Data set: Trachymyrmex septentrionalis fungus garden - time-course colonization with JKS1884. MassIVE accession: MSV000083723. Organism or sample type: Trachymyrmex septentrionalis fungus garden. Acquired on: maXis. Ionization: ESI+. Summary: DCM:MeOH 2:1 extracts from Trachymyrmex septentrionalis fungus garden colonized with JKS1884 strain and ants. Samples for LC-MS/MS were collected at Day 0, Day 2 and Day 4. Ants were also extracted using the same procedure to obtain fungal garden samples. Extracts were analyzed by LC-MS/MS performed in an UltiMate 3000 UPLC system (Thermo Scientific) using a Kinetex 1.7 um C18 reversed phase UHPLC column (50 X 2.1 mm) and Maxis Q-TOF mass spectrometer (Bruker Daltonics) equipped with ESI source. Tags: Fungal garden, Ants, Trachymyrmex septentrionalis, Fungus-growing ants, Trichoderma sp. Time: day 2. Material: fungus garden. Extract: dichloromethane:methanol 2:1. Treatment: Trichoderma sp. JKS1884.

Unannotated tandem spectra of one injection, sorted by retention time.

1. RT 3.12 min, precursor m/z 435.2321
98.1015 5.2
115.0440 6.6
133.0530 100.0
134.0553 7.0
144.1049 17.2
155.1202 4.3
161.0453 2.9
201.1248 5.2
230.1393 4.7
257.1865 4.6
258.1341 21.9
259.1375 5.1
276.1438 82.1
277.1466 10.8

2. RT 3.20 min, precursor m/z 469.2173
98.1010 8.3
116.0762 7.9
133.0524 80.2
134.0572 6.2
144.1061 32.5
189.1007 6.2
197.1294 11.5
214.1556 13.2
225.1278 6.8
242.1456 8.0
258.1334 41.0
276.1441 100.0
277.1449 12.4
291.1707 6.3

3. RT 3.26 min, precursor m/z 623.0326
289.9413 6.1
331.9528 10.9
351.9583 8.7
393.9704 22.0
413.9754 14.2
415.9714 14.5
455.9864 19.3
457.9839 7.4
475.9925 23.0
477.9886 39.7
540.0056 100.0
541.0095 12.0
558.0150 34.0
623.0317 98.5

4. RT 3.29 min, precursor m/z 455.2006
130.0914 46.7
132.0839 42.7
178.0880 27.5
192.1069 17.6
199.1762 13.2
200.1860 8.7
201.1237 6.6
227.1400 100.0
228.1460 20.9
262.1222 7.4
279.1153 7.4
296.1093 25.6
297.1159 7.5
453.2128 11.0

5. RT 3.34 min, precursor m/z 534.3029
98.1031 11.6
120.0880 11.5
132.0715 9.6
133.0540 66.5
211.1537 6.9
244.1171 10.7
245.1505 10.5
258.1328 27.0
262.1297 77.1
263.1324 12.4
276.1445 100.0
277.1515 19.4
278.1422 8.0
375.2137 11.1

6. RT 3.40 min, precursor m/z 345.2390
114.1323 100.0
115.1359 9.4
120.0845 15.2
146.1202 3.0
173.1315 4.2
175.1210 17.6
185.1049 9.4
233.1635 21.9
234.1720 3.9
239.1523 4.2
261.1591 6.7
262.1644 3.1
271.1725 6.3
288.2015 10.8

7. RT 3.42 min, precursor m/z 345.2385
114.1320 100.0
115.1352 5.1
120.0839 23.7
142.0919 3.5
157.1049 3.4
173.1328 5.9
175.1196 13.2
185.1065 15.3
233.1650 23.5
234.1629 6.1
261.1613 5.1
271.1761 8.9
288.2048 10.9
326.2325 3.6

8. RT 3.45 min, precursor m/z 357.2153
107.0910 11.6
145.0521 40.0
159.0698 24.7
159.1188 11.4
161.1030 10.4
187.1164 10.2
187.1452 23.3
197.1411 13.0
202.1082 28.8
216.1243 100.0
228.1188 15.9
243.1687 16.4
255.2149 11.7
324.2147 11.5

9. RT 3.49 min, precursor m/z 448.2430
147.1208 5.3
158.1198 100.0
159.1281 6.3
177.0558 6.5
192.1280 7.2
195.1062 6.4
233.1103 6.1
263.1408 50.3
264.1440 8.5
275.1296 5.3
277.1055 5.3
277.1789 13.0
299.0587 7.3
393.1475 5.7

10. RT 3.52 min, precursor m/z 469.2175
120.0851 40.8
130.0727 16.6
132.0866 74.8
133.0524 100.0
134.0561 17.1
178.0856 34.5
218.0874 11.4
250.1014 10.6
291.1802 10.5
292.1128 28.8
310.1266 64.5
311.1356 12.8
466.2097 10.8
467.2571 20.1

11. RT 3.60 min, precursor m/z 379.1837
121.1051 3.8
147.1210 3.5
166.0516 15.4
175.1195 2.9
178.0501 14.3
220.0977 100.0
221.0993 8.9
222.1013 2.6
229.1194 3.1
234.1137 30.0
235.1199 3.7
293.1349 2.7
299.1622 3.2
377.1922 4.3

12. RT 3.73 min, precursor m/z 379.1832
105.0751 12.0
165.0184 15.8
178.0523 38.7
189.0909 15.8
192.0673 21.4
199.1501 15.8
234.1139 100.0
235.1123 13.3
253.1172 11.8
257.1561 13.7
264.0852 12.2
269.1520 16.5
377.1924 17.7
377.2317 22.7

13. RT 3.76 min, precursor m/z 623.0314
289.9413 7.1
331.9534 12.9
351.9594 8.6
393.9698 21.7
413.9760 12.8
415.9726 15.8
455.9857 19.0
457.9825 5.9
475.9926 23.0
477.9880 39.0
540.0043 100.0
541.0064 11.7
558.0156 33.9
623.0312 96.0

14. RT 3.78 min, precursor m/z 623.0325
289.9439 7.2
331.9536 12.6
351.9591 9.2
393.9696 23.0
413.9754 15.3
415.9716 14.5
455.9871 21.1
457.9814 7.2
475.9925 24.0
477.9890 39.9
540.0056 100.0
541.0079 11.2
558.0153 34.5
623.0317 90.7

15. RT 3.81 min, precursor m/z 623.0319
289.9425 7.0
331.9521 12.3
351.9590 9.5
393.9695 22.8
413.9755 14.9
415.9720 13.5
455.9864 18.6
457.9812 7.9
475.9937 24.0
477.9885 40.6
540.0058 100.0
541.0089 10.4
558.0174 32.8
623.0323 97.0

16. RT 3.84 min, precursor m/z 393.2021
120.0838 2.5
121.1046 2.5
123.1208 2.7
135.1191 2.9
159.1217 2.7
166.0531 13.5
172.1021 2.9
178.0520 37.4
179.0531 3.8
195.1187 3.0
234.1136 100.0
235.1153 15.4
271.2110 2.5
391.2095 13.9

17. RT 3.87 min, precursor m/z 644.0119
232.0976 6.7
277.1380 11.4
277.1830 8.6
367.1965 4.5
387.1804 6.3
389.1934 22.9
390.1879 5.7
391.2054 100.0
392.2075 19.3
393.1938 4.7
393.2179 7.1
407.1980 5.2
602.0233 4.7
622.0390 4.4

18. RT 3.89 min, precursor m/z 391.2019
121.0704 10.3
125.0658 13.2
157.0997 13.5
166.0541 16.7
178.0498 33.6
222.0404 15.7
232.0975 67.4
255.1399 10.8
283.0948 10.5
329.2108 11.0
371.1855 15.7
372.1826 13.8
389.1898 100.0
391.2074 87.3

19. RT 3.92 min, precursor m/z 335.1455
107.0876 9.5
109.1029 9.4
145.1027 19.4
147.0866 15.5
173.1367 9.9
185.1316 12.9
187.1477 10.6
189.1310 9.5
197.1324 11.0
206.1734 11.8
227.1409 11.5
243.1731 9.9
315.1996 12.8
335.1453 100.0

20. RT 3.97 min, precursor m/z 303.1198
130.0809 10.1
133.1005 7.6
175.1079 10.6
183.1180 12.1
185.1318 9.9
195.1189 13.5
225.1696 10.8
239.1474 9.5
239.1844 12.3
241.0875 9.3
249.1104 10.2
256.1784 12.2
279.9995 7.9
303.1192 100.0

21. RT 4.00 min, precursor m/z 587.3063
116.0750 13.0
120.0862 4.3
178.0537 4.3
184.0751 4.6
213.1247 100.0
214.1275 16.7
232.0961 7.0
234.1140 62.0
235.1145 9.5
236.1208 3.7
241.1654 4.7
262.1074 31.3
263.1117 8.5
558.0191 5.9

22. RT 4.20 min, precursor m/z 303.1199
107.0895 9.9
119.0914 8.4
133.1059 9.2
147.1203 8.7
171.0827 26.7
172.0884 8.7
185.0646 8.7
203.0647 9.3
227.1393 10.7
229.1234 10.4
230.1257 7.9
257.1924 9.1
285.1801 9.2
303.1190 100.0

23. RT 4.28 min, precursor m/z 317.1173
117.0747 14.6
129.0732 30.3
131.0898 20.6
143.0892 18.9
156.0954 14.6
171.1199 29.2
189.0563 100.0
190.0585 13.0
199.1128 19.6
201.0551 19.4
203.0714 11.2
207.0951 22.2
215.0715 42.9
217.1220 13.8

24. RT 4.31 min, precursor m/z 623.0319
289.9428 7.5
331.9546 11.5
351.9595 9.0
393.9689 24.5
413.9747 14.8
415.9716 14.0
455.9868 20.1
457.9831 6.9
475.9926 22.5
477.9891 40.9
540.0059 100.0
541.0085 11.5
558.0165 34.2
623.0306 97.4

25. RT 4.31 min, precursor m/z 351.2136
133.1041 17.3
145.1040 17.3
146.1078 11.8
177.1250 10.0
189.1706 11.5
193.1246 10.4
211.1476 10.7
227.1430 12.9
243.2049 11.1
245.1899 10.6
259.2018 10.4
269.1974 10.7
321.1283 10.9
351.2143 100.0

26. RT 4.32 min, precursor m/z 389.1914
105.0773 8.6
149.0207 7.4
174.0599 12.8
206.1309 7.2
216.1255 8.1
232.0957 11.1
251.1427 8.8
268.0956 12.8
297.1476 42.1
298.1516 13.5
331.1880 10.7
347.2136 15.0
373.1972 8.6
389.1922 100.0

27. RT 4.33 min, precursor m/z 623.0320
289.9435 7.0
331.9534 11.9
351.9588 7.3
393.9703 21.7
413.9764 13.8
415.9706 14.0
455.9868 18.2
457.9834 6.4
475.9920 20.3
477.9884 36.2
540.0057 100.0
541.0095 11.6
558.0166 29.9
623.0319 92.7

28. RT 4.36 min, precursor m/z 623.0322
289.9422 5.0
331.9523 8.3
351.9590 5.8
393.9694 18.0
413.9758 10.6
415.9724 11.0
455.9859 16.6
457.9814 5.0
475.9923 17.2
477.9890 32.2
540.0053 90.6
541.0075 10.3
558.0153 29.1
623.0316 100.0

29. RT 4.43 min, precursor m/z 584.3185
104.1128 20.4
125.0043 5.0
184.0742 100.0
185.0858 4.0
222.0872 2.9
256.0960 3.7
312.1223 6.6
406.1987 4.2
422.2290 4.0
424.2064 10.5
425.2168 3.1
496.2395 2.9
516.3050 4.2
558.0094 4.1

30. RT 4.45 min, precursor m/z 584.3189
104.1116 23.0
129.0587 7.9
131.0887 8.5
167.0741 7.9
173.1304 8.6
175.9791 7.9
184.0743 100.0
187.0752 11.1
251.0859 8.9
338.1248 7.9
423.2181 8.0
424.2111 14.9
450.2230 10.6
558.0170 18.2

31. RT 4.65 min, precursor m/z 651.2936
187.0772 7.5
249.1396 2.7
263.1289 3.8
311.1161 2.6
315.1586 14.8
316.1692 3.4
317.1592 2.7
335.2152 3.3
337.1391 100.0
337.2047 3.3
338.1429 23.3
339.1469 2.9
339.1773 3.2
355.1526 10.3

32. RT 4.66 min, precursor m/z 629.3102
187.0766 66.3
188.0784 10.8
195.1060 3.6
199.0704 4.0
209.1273 2.9
213.0943 5.1
227.1437 4.2
228.1482 3.9
269.1509 8.9
270.1678 3.1
313.1892 3.2
315.1582 100.0
316.1642 17.6
335.1842 2.8

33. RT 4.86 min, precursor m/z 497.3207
109.1083 3.5
131.0887 3.0
145.1004 4.3
146.1018 2.9
154.9487 3.1
191.1072 4.0
193.1249 3.8
199.1467 4.1
283.1694 2.9
287.1188 5.7
296.1578 3.3
383.2111 3.5
446.2056 3.3
497.3219 100.0

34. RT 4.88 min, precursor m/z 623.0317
289.9433 6.9
331.9533 11.2
351.9591 8.1
393.9702 22.6
413.9766 14.0
415.9719 14.5
455.9877 21.5
457.9829 6.3
475.9944 22.5
477.9893 37.4
540.0065 100.0
541.0085 11.2
558.0172 33.2
623.0320 97.3

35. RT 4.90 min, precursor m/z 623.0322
289.9431 6.6
331.9542 15.1
351.9589 9.4
393.9707 23.8
413.9764 15.1
415.9722 12.7
455.9864 20.3
457.9823 8.0
475.9926 23.4
477.9890 40.7
540.0054 100.0
541.0073 11.9
558.0165 36.7
623.0317 91.3

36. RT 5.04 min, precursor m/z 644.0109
175.1507 18.0
189.1620 10.9
192.0677 11.5
207.0934 8.4
217.0769 9.7
271.2197 10.6
309.2126 9.5
331.1542 9.0
407.3253 18.6
435.3097 13.2
446.1969 8.3
453.3348 100.0
471.3484 11.8
644.0089 21.2

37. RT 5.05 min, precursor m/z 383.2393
121.0353 4.8
121.1104 5.1
157.0887 8.0
159.1155 6.0
193.1204 5.1
195.0998 8.8
221.1075 4.9
223.1310 35.0
251.1255 8.2
295.1519 100.0
296.1539 11.8
331.2120 5.3
335.2234 22.9
383.2358 11.7

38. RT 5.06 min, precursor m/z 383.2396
195.0991 25.2
202.1022 16.6
215.0620 9.3
223.1312 100.0
224.1332 13.0
227.0905 9.3
241.1414 9.5
242.1435 9.7
247.0875 9.3
263.1309 10.6
295.1525 70.9
296.1567 24.3
335.2159 40.6
336.2283 8.6

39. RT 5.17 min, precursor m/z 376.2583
125.0750 1.8
208.1456 3.8
209.1299 18.2
210.1311 1.8
218.1299 7.1
219.1150 2.3
275.1759 8.8
292.2018 27.0
293.1871 17.2
294.1889 2.8
302.1858 32.5
303.1880 5.0
358.2468 2.9
376.2580 100.0

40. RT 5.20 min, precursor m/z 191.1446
103.0593 6.7
105.0743 2.6
107.0538 100.0
108.0583 11.7
119.0916 1.9
121.0682 39.7
122.0727 2.5
132.0644 2.0
135.0846 7.9
136.0864 1.9
146.0738 2.7
147.0771 1.6
149.0986 4.4
161.0986 3.8

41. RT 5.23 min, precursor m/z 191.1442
105.0757 13.6
107.0541 100.0
108.0567 6.7
121.0690 48.2
128.0668 5.4
131.0513 11.2
132.0605 20.3
133.0687 19.3
133.1042 4.9
135.0850 4.6
143.0857 4.8
145.0688 12.0
146.0742 26.0
161.0988 28.9

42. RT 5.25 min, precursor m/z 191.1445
103.0607 7.8
107.0547 100.0
108.0592 13.1
119.0940 5.3
121.0692 30.6
122.0754 13.6
123.0833 4.7
131.0881 5.3
133.0649 6.4
145.0669 13.9
146.9977 9.3
149.0985 15.1
161.1032 4.5
162.1056 5.7

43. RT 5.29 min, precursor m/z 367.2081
170.1213 4.3
191.1062 2.5
205.1185 4.5
207.1005 100.0
208.1034 11.5
219.1020 3.7
221.1179 10.4
224.1298 3.8
233.1185 5.0
242.1402 6.0
246.1265 2.8
261.1094 3.1
279.1217 6.4
333.2024 10.5

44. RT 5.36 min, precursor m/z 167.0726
95.0554 43.0
96.0579 4.4
110.0428 2.9
111.0488 13.8
121.0330 100.0
122.0355 10.9
123.0471 27.4
124.0948 2.9
125.0542 1.9
139.0407 2.7
140.0429 2.3
149.0672 6.1
150.0666 2.5
151.0795 11.9

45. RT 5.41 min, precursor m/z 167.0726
95.0556 11.4
105.0734 5.9
107.0546 5.6
110.0407 4.1
111.0491 7.8
121.0336 29.6
121.0701 3.9
123.0486 100.0
123.0842 5.8
124.0493 5.6
133.0707 3.7
149.0629 5.5
151.0784 17.5
152.0827 4.2

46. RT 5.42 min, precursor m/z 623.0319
289.9436 7.6
331.9528 12.6
351.9597 9.4
393.9697 23.9
413.9762 15.9
415.9713 12.2
455.9870 19.3
457.9821 5.6
475.9927 21.4
477.9890 37.1
540.0058 100.0
541.0082 12.0
558.0163 34.3
623.0325 89.2

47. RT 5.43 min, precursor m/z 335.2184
107.0877 6.0
121.0357 6.6
149.1314 10.1
161.1356 12.9
165.0510 8.5
175.1572 8.7
201.1644 9.5
202.1111 6.0
289.2110 6.5
294.2400 6.7
329.2000 8.3
332.2177 6.0
333.1898 7.2
335.2178 100.0

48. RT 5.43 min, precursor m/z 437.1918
109.0321 5.8
121.1022 8.6
145.0248 5.1
169.0262 4.8
201.1329 4.8
213.0831 5.0
222.1931 9.1
229.0524 10.9
255.0880 5.1
303.1195 8.1
347.1525 4.8
365.1550 7.5
366.1614 4.9
437.1914 100.0

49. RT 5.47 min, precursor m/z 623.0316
289.9430 7.7
331.9520 13.2
351.9602 9.2
353.9550 5.6
393.9699 21.9
413.9755 14.7
415.9715 13.1
455.9866 18.1
475.9921 23.3
477.9893 37.2
540.0060 100.0
541.0083 10.8
558.0175 35.4
623.0325 87.5

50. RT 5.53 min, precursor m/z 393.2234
123.0998 4.9
124.1175 5.4
149.0311 4.9
234.0844 7.9
247.0936 66.3
250.1144 4.6
261.1243 6.2
263.0909 17.2
269.1044 5.6
278.1151 4.6
279.1216 31.3
361.1896 6.3
365.2325 6.2
393.2214 100.0

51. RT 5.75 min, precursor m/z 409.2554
145.1056 5.6
149.1366 6.4
154.1258 5.5
165.0933 8.2
169.0491 14.4
183.0686 12.9
225.1128 8.2
226.1215 7.1
280.1665 15.4
321.1652 100.0
322.1725 19.5
397.2274 11.5
407.1908 5.4
409.2578 7.9

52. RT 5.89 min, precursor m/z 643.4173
133.0627 6.9
206.1300 38.7
207.1007 100.0
207.1332 6.8
208.1046 16.6
247.1306 74.1
248.1319 10.9
287.1622 34.6
288.1616 7.6
315.1907 10.0
331.1541 7.9
333.2007 77.2
334.2027 8.9
335.2143 11.7

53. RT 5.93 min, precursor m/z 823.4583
184.0718 5.9
247.1311 6.8
256.1286 10.7
257.1127 100.0
258.1100 6.9
284.1599 22.1
342.1969 14.5
355.1966 15.0
369.2155 32.8
370.1979 89.7
371.1996 16.9
440.2491 10.1
455.2490 48.1
456.2523 10.8

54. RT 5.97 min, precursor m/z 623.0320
289.9448 7.5
331.9521 10.9
351.9596 8.4
393.9704 19.5
413.9760 14.6
415.9697 14.1
455.9875 18.9
457.9821 6.3
475.9929 22.4
477.9893 38.4
540.0048 100.0
541.0089 9.6
558.0165 30.5
623.0302 96.8

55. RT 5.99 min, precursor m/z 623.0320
331.9525 9.9
351.9605 8.9
393.9698 21.1
413.9785 12.9
415.9731 11.9
455.9866 20.7
457.9810 5.8
475.9920 21.2
477.9885 36.9
478.9888 5.4
540.0060 96.2
541.0108 13.7
558.0170 31.8
623.0330 100.0

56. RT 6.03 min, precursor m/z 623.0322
289.9424 6.6
331.9542 9.6
351.9606 7.1
393.9698 17.5
413.9753 13.6
415.9701 11.9
455.9860 14.5
457.9808 6.2
475.9924 18.6
477.9870 37.0
540.0047 100.0
541.0078 9.6
558.0155 31.5
623.0311 94.9

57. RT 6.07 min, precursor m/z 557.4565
105.0748 15.9
119.0897 14.6
133.1060 11.1
145.1033 11.0
147.1206 13.7
175.1520 18.0
187.1502 16.6
189.1664 10.6
279.2314 12.4
303.2319 11.3
317.2496 11.2
331.2630 11.3
521.4373 10.9
557.4548 100.0

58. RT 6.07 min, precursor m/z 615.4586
301.2134 15.6
302.2190 1.3
319.2235 100.0
320.2249 16.4
321.2319 1.3

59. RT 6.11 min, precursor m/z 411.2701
135.1195 4.1
139.0383 4.5
156.0434 11.9
163.1138 3.1
169.0538 9.7
177.1329 3.2
183.0630 4.5
184.0751 5.6
257.1028 6.8
263.1209 3.6
269.1381 3.4
281.1356 100.0
282.1415 15.7
393.2563 4.1

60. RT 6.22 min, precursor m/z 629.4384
207.1009 11.1
208.1019 1.7
247.1309 7.2
315.1581 1.8
317.2083 100.0
318.2094 20.2
319.2140 2.9
335.2174 7.3
351.1818 1.6
369.1970 3.2

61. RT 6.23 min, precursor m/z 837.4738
142.0892 7.7
184.0715 7.4
257.1137 26.4
271.1283 100.0
272.1315 14.3
284.1570 10.8
356.2196 15.2
369.2119 12.5
370.2005 18.0
384.2127 65.1
385.2185 13.3
455.2541 8.0
469.2646 57.4
470.2700 10.2

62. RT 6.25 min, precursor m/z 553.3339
101.0770 10.2
102.0813 4.4
128.0754 6.8
213.1641 2.9
214.1570 8.4
215.1584 3.3
242.1513 4.5
256.1289 100.0
257.1326 14.7
323.2136 3.5
324.1858 2.9
341.2187 8.4
369.2135 18.3
371.2121 3.1

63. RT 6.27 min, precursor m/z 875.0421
184.0752 34.7
300.1552 50.9
381.2489 44.7
413.2401 82.3
498.2914 65.6
512.3074 100.0
513.3089 33.1
523.3231 35.7
608.3760 51.9
612.4073 73.6
626.4221 35.4
711.4024 44.0
725.4194 40.2
839.5361 33.2

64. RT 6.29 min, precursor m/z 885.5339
282.1480 13.1
296.1987 13.6
300.1552 32.9
301.1601 11.1
413.2384 69.4
414.2406 20.8
498.2877 39.4
512.3087 100.0
513.3079 23.1
612.4053 17.2
634.3885 42.4
635.3880 18.3
725.4194 39.4
861.5245 29.9

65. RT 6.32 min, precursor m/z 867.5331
184.0760 25.6
296.1978 31.1
300.1564 27.1
381.2477 36.4
413.2432 25.3
440.2472 29.2
498.2915 100.0
499.2964 30.6
509.3052 29.6
594.3649 24.4
612.4062 56.7
613.4116 22.0
634.3875 23.7
725.4207 49.8

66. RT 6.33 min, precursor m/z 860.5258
184.0744 100.0
256.1298 19.5
296.1954 22.2
355.1965 54.2
381.2481 34.8
440.2491 86.6
441.2539 25.1
442.2644 22.5
568.3102 17.3
612.4046 60.4
613.4084 20.8
626.4203 66.3
653.3549 28.0
667.3804 37.6

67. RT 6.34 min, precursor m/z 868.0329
133.0906 33.8
184.0730 48.0
256.1307 41.5
296.1970 78.8
300.1535 32.3
355.1969 81.4
440.2466 99.2
441.2495 32.3
498.2924 51.4
612.4140 48.5
648.4008 100.0
653.3592 42.7
725.4174 37.8
809.4526 33.8

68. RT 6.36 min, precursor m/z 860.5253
184.0760 32.4
256.1288 26.1
296.1940 33.0
355.1977 53.4
381.2466 42.1
440.2486 96.2
442.2625 23.0
509.3087 20.3
626.4218 100.0
627.4266 34.2
653.3605 59.1
654.3655 25.8
724.4037 19.5
809.4490 38.5

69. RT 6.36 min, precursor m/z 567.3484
101.0764 32.2
142.0878 44.7
143.0951 7.3
196.1475 9.8
214.1545 16.7
242.1486 16.4
256.1296 19.0
270.1455 100.0
271.1482 16.7
341.2299 7.4
369.2121 6.9
383.2324 29.1
408.2534 7.2
482.2787 7.4

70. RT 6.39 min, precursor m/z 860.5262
184.0768 100.0
296.1958 21.8
355.1966 44.8
381.2455 26.0
440.2455 30.5
442.2640 18.4
454.2697 47.4
455.2610 18.0
509.3099 19.3
612.4084 33.7
613.4099 20.3
626.4268 27.9
653.3539 21.1
667.3803 17.8

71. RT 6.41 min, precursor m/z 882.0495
184.0735 37.1
296.1971 30.5
300.1541 50.9
381.2503 30.6
413.2382 79.6
498.2921 28.5
512.3063 100.0
513.3091 29.8
626.4202 50.0
627.4280 23.0
725.4236 36.7
726.4238 19.9
853.5570 32.0
854.5558 21.3

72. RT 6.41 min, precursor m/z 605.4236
101.0761 3.4
118.1256 1.4
211.1438 1.6
215.1749 12.6
216.1781 1.6
237.1578 2.0
256.1296 26.8
257.1310 4.9
282.1438 1.4
369.2120 9.6
403.2695 1.9
482.2979 3.7
504.2725 1.3
605.4236 100.0

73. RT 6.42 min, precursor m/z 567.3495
101.0763 10.5
128.0726 11.4
142.0906 3.3
197.1326 4.8
214.1211 3.7
214.1543 5.5
228.1342 11.1
256.1298 100.0
257.1334 18.5
271.1285 8.0
317.2198 3.2
341.2211 4.8
369.2118 23.4
370.2122 3.9

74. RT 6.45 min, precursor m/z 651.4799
166.0991 7.9
177.1268 66.9
178.1301 7.5
195.1007 10.9
195.1367 11.9
207.1010 6.5
221.1157 4.2
235.1313 2.3
319.2244 10.2
320.2278 4.6
337.2341 100.0
338.2369 22.6
339.2378 2.1
649.4506 2.8

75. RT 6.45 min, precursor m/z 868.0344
256.1292 25.9
296.1942 21.2
355.1969 76.6
381.2494 39.0
440.2480 100.0
441.2482 22.0
442.2627 23.3
454.2675 25.1
509.3084 25.1
612.4029 22.0
626.4230 86.4
627.4288 35.2
667.3785 67.5
668.3768 22.3

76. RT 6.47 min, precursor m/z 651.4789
177.1267 11.5
178.1297 1.3
195.1021 1.7
195.1343 1.4
207.1001 100.0
208.1030 9.8
319.2233 5.3
320.2269 1.2
335.2123 1.8
337.2340 49.7
338.2371 13.1
339.1909 1.9
341.2030 1.3

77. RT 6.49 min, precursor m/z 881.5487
296.1969 19.4
300.1550 32.5
381.2493 25.9
412.2544 18.1
413.2383 54.2
498.2909 27.3
512.3076 100.0
513.3120 28.3
523.3219 17.7
608.3782 27.6
612.4095 47.6
725.4200 20.7
739.4368 35.1
839.5318 24.9

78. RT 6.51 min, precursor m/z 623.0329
289.9410 7.2
324.2275 7.7
331.9529 13.1
351.9593 7.4
393.9694 23.3
413.9772 16.3
415.9713 14.6
455.9862 19.4
475.9936 25.6
477.9893 36.6
540.0067 100.0
541.0093 13.0
558.0162 32.4
623.0333 92.5

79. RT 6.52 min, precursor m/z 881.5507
184.0732 63.7
296.1952 26.0
300.1527 44.7
381.2500 34.8
413.2393 63.4
498.2909 56.2
512.3075 100.0
513.3118 27.4
608.3751 20.1
612.4047 43.3
626.4279 19.9
725.4189 17.6
739.4414 26.0
839.5449 19.2

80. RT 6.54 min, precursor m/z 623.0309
289.9443 6.2
331.9546 11.1
351.9606 8.5
393.9691 23.4
413.9765 16.3
415.9709 14.3
455.9868 18.8
475.9944 25.4
477.9885 38.5
478.9903 6.3
540.0051 100.0
541.0076 12.5
558.0155 34.3
623.0332 95.5

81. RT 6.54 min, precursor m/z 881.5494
184.0750 62.9
296.1978 20.9
300.1549 50.8
381.2480 30.9
413.2389 71.9
498.2946 54.7
499.2960 23.6
512.3068 100.0
513.3116 28.2
612.4100 61.5
622.3922 29.6
626.4243 29.2
725.4152 36.3
853.5602 23.4

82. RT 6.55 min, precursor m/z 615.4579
113.1048 1.8
136.1209 1.6
162.0744 1.9
203.1485 1.7
211.1466 12.9
256.1258 2.1
270.1478 3.4
296.1952 8.6
297.1951 2.5
317.2086 4.1
318.2073 1.9
319.2244 100.0
320.2275 15.8
381.2400 1.7

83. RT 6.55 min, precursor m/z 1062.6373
184.0762 7.2
196.1522 4.9
245.1364 5.4
256.0682 4.5
257.1239 4.6
289.1406 5.9
368.1791 8.3
373.1920 9.5
618.3813 4.9
766.5392 7.9
906.4769 4.6
915.0007 5.4
1060.6401 4.7
1062.6400 100.0

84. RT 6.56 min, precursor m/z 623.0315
289.9433 6.4
331.9531 12.0
351.9607 9.3
353.9559 7.1
393.9704 21.2
413.9763 14.6
415.9727 14.7
455.9876 17.7
475.9944 22.4
477.9890 38.8
540.0063 100.0
541.0082 10.9
558.0172 31.0
623.0320 85.6

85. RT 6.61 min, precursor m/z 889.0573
296.1965 17.2
300.1552 49.6
381.2487 24.1
412.2535 15.3
413.2380 47.3
512.3073 100.0
513.3074 34.9
608.3723 16.2
609.3827 15.9
626.4249 49.8
627.4245 15.7
739.4341 30.6
740.4391 15.5
853.5519 14.4

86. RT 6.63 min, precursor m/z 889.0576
296.1966 25.0
300.1548 51.5
381.2468 27.4
413.2392 80.3
414.2471 15.0
509.3105 14.4
512.3075 100.0
513.3094 31.6
523.3198 17.9
608.3740 16.8
626.4224 28.2
627.4294 18.1
739.4372 35.4
853.5529 19.9

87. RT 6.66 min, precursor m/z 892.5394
296.2010 35.5
300.1572 61.1
381.2527 22.1
413.2418 65.9
414.2426 29.4
467.3138 34.4
498.2913 100.0
499.2957 26.5
512.3068 72.9
513.3046 19.5
626.4284 21.4
634.3852 43.5
725.4220 64.0
875.5329 33.5

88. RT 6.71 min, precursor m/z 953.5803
282.1828 15.2
355.1950 20.1
395.2622 15.5
440.2491 47.0
523.3199 7.9
652.3632 12.5
653.3630 32.4
654.3625 9.6
738.4160 28.4
739.4217 10.7
769.4816 100.0
770.4855 40.5
771.4882 12.9
851.4966 11.9

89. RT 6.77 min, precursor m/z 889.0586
300.1542 36.8
381.2493 24.7
413.2396 53.2
426.2737 20.5
498.2903 44.3
512.3070 100.0
513.3110 30.5
612.4061 43.1
613.4147 20.1
622.3906 25.1
626.4240 22.6
725.4231 25.2
739.4396 35.3
853.5534 21.6

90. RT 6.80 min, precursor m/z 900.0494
215.1068 10.5
282.1408 14.1
296.1930 12.4
300.1539 25.5
381.2497 14.2
413.2442 55.0
512.3073 100.0
513.3084 21.2
514.3168 8.7
612.4061 24.0
634.3929 26.2
635.4006 10.3
640.3618 11.1
739.4366 38.7

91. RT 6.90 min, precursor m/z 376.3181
107.0905 6.2
149.1347 6.2
157.1020 15.1
161.0545 5.2
163.0308 7.6
196.1701 7.8
212.1571 6.7
347.2785 5.3
357.2944 5.3
376.3159 100.0
